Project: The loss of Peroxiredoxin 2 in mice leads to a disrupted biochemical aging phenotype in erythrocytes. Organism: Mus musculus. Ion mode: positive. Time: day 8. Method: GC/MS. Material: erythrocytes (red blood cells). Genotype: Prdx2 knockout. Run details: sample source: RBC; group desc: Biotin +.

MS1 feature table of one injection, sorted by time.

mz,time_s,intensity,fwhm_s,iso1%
156.1,803,8.6e4,1,-
265.1,803,6.9e4,3,-
192.0,803,6.8e4,3,-
269.2,803,5.9e4,1,-
342.0,805,6.5e4,5,-
133.0,805,1.2e5,3,-
343.2,805,6.1e4,2,-
146.4,806,9.6e4,2,-
205.1,806,6.6e4,2,-
299.2,806,6.1e4,2,-
57.2,806,5.9e4,3,-
282.1,807,1.2e5,1,-
341.6,807,8.5e4,2,-
267.0,807,8.4e4,2,-
192.5,807,6.0e4,1,-
197.2,807,7.0e4,4,-
177.1,807,6.3e4,1,-
415.1,807,6.1e4,1,-
135.2,808,8.3e4,2,-
206.4,808,1.6e5,3,-
132.8,808,9.5e4,1,-
149.1,808,8.3e4,1,-
178.4,808,6.3e4,2,-
429.3,809,6.0e4,2,-
325.1,809,7.4e4,7,-
223.2,809,7.2e4,2,-
327.4,809,6.2e4,1,-
192.1,810,6.7e4,5,-
192.9,810,1.2e5,2,-
148.2,810,1.1e5,1,-
197.0,810,6.6e4,1,-
299.4,810,6.1e4,2,-
206.5,811,2.1e5,2,-
132.9,811,8.8e4,1,-
341.5,811,9.5e4,2,-
325.0,811,7.5e4,2,-
72.2,811,9.6e4,2,-
355.0,811,6.2e4,2,-
205.4,812,9.7e4,4,-
71.2,812,6.2e4,1,-
221.2,812,9.4e4,4,-
132.6,813,7.0e4,3,-
267.0,813,8.4e4,4,-
96.4,813,6.7e4,1,-
342.1,814,6.6e4,5,-
311.3,814,1.1e5,6,-
81.2,814,5.9e4,2,-
206.5,815,2.1e5,2,-
205.0,815,7.7e4,1,-
195.2,816,9.5e4,1,-
192.1,816,7.4e4,3,-
429.1,816,6.0e4,2,-
146.0,816,6.1e4,7,-
283.1,816,1.0e5,2,-
177.1,816,6.6e4,2,-
119.1,816,6.5e4,3,-
221.2,816,1.1e5,3,-
55.0,817,6.7e4,3,-
97.1,818,7.3e4,1,-
149.0,818,7.8e4,6,-
253.2,819,6.9e4,1,-
343.1,819,6.9e4,3,-
190.3,819,6.0e4,1,-
96.1,819,1.3e5,3,-
72.2,819,1.2e5,2,-
148.1,819,7.9e4,6,-
193.3,819,6.1e4,3,-
197.1,820,7.0e4,2,-
428.8,820,6.1e4,1,-
325.2,820,1.0e5,3,-
55.1,820,8.6e4,4,-
430.2,820,6.8e4,1,45
59.2,820,6.6e4,2,-
205.4,820,1.2e5,3,-
267.2,820,1.0e5,6,-
326.7,820,6.1e4,4,-
206.4,821,2.2e5,3,-
194.2,822,5.9e4,2,-
283.0,822,1.1e5,2,-
315.1,822,7.1e4,2,-
299.4,822,8.6e4,1,-
192.4,822,6.3e4,4,-
95.7,822,7.0e4,3,-
283.5,823,8.8e4,2,-
342.1,823,7.8e4,2,-
204.8,823,6.4e4,1,-
209.1,823,1.8e5,15,-
253.2,824,6.0e4,2,-
340.8,825,1.9e5,1,-
266.9,825,1.0e5,3,17
72.2,825,9.6e4,7,-
343.0,825,1.1e5,2,-
299.1,826,7.8e4,1,-
340.4,826,7.0e4,1,-
189.9,826,6.4e4,2,-
430.2,826,6.3e4,1,-
205.6,827,6.5e4,1,-
132.3,827,7.1e4,2,-
267.1,827,9.7e4,5,-
265.1,827,7.7e4,3,-
